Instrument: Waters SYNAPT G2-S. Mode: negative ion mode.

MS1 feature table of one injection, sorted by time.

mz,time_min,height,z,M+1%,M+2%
183.028,1.31,4.0e2,-,-,-
172.062,1.31,3.5e2,-,-,-
218.050,1.31,3.4e2,-,-,-
168.077,1.31,2.5e2,-,-,-
270.893,1.31,2.2e2,-,-,-
170.045,1.31,2.1e2,-,-,-
235.926,1.37,4.9e2,-,-,-
267.072,1.37,4.1e2,-,-,-
230.012,1.37,3.6e2,-,-,-
383.100,1.37,2.1e2,-,-,-
323.037,1.45,6.3e2,-,-,-
280.992,1.45,5.6e2,-,-,-
152.071,1.45,5.3e2,-,-,-
146.961,1.45,2.8e2,-,-,-
158.975,1.45,2.3e2,-,-,-
148.070,1.45,2.0e2,-,-,-
322.913,1.45,1.9e2,-,-,-
267.096,1.51,8.6e2,-,-,-
245.114,1.51,7.7e2,-,-,-
102.056,1.51,6.9e2,-,-,-
135.031,1.51,6.2e2,-,-,-
254.926,1.51,4.7e2,-,-,-
112.986,1.51,4.5e2,-,-,-
212.055,1.51,4.5e2,-,-,-
260.884,1.51,4.0e2,-,-,-
101.941,1.51,3.4e2,-,-,-
146.938,1.51,2.6e2,-,-,-
232.997,1.56,9.1e2,-,-,-
173.094,1.56,7.8e2,-,-,-
433.120,1.56,5.2e2,-,-,-
378.102,1.56,3.7e2,-,-,-
210.039,1.64,8.8e2,-,-,-
439.016,1.64,7.6e2,-,-,-
311.037,1.64,6.2e2,-,-,-
307.065,1.64,5.9e2,-,-,-
298.040,1.64,5.8e2,-,-,-
130.966,1.64,5.7e2,-,-,-
369.044,1.64,3.4e2,-,-,-
211.072,1.78,6.5e2,-,-,-
111.045,1.78,5.7e2,-,-,-
205.072,1.78,3.7e2,-,-,-
184.061,1.78,3.7e2,-,-,-
445.098,1.92,9.8e2,-,-,-
481.098,1.92,9.7e2,-,-,-
246.099,1.92,9.7e2,-,-,-
129.056,1.92,9.2e2,-,-,-
375.093,1.92,7.7e2,-,-,-
361.078,1.92,6.0e2,-,-,-
419.155,1.98,8.1e2,-,-,-
169.050,1.98,8.1e2,-,-,-
183.066,1.98,7.1e2,-,-,-
417.103,1.98,6.6e2,-,-,-
285.060,1.98,6.4e2,-,-,-
262.075,2.04,7.3e2,-,-,-
171.067,2.04,5.9e2,-,-,-
195.030,2.12,7.4e2,-,-,-
103.004,2.18,8.6e2,-,-,-
241.072,2.18,7.4e2,-,-,-
253.071,2.31,5.1e2,-,-,-
175.040,2.45,8.7e2,-,-,-
303.053,2.45,5.9e2,-,-,-
441.136,2.45,5.9e2,-,-,-
235.059,2.51,9.1e2,-,-,-
219.065,2.51,7.8e2,-,-,-
341.034,2.51,7.1e2,-,-,-
257.102,2.51,7.0e2,-,-,-
320.115,2.51,5.6e2,-,-,-
449.106,2.51,5.6e2,-,-,-
407.096,2.51,4.5e2,-,-,-
271.027,2.59,7.9e2,-,-,-
463.086,2.59,6.3e2,-,-,-
261.076,2.59,4.5e2,-,-,-
451.121,2.59,4.2e2,-,-,-
245.139,2.65,7.8e2,-,-,-
343.047,2.65,6.4e2,-,-,-
429.173,2.65,4.7e2,-,-,-
447.185,2.65,4.4e2,-,-,-
409.111,2.73,9.2e2,-,-,-
217.051,2.87,4.3e2,-,-,-
405.050,2.93,9.4e2,-,-,-
266.103,2.98,8.2e2,-,-,-
381.119,2.98,6.7e2,-,-,-
345.119,2.98,5.0e2,-,-,-
405.121,3.06,8.3e2,-,-,-
225.113,3.06,4.8e2,-,-,-
317.034,3.12,8.6e2,-,-,-
309.133,3.12,5.5e2,-,-,-
465.138,3.12,5.4e2,-,-,-
263.103,3.20,8.6e2,-,-,-
462.143,3.20,6.1e2,-,-,-
277.109,3.20,2.5e2,-,-,-
459.093,3.26,9.9e2,-,-,-
164.072,3.26,7.5e2,-,-,-
217.087,3.26,6.1e2,-,-,-
181.051,3.26,4.4e2,-,-,-
447.187,3.26,4.2e2,-,-,-
419.192,3.26,3.0e2,-,-,-
497.199,3.34,6.4e2,-,-,-
205.050,3.34,6.3e2,-,-,-
313.166,3.34,5.2e2,-,-,-
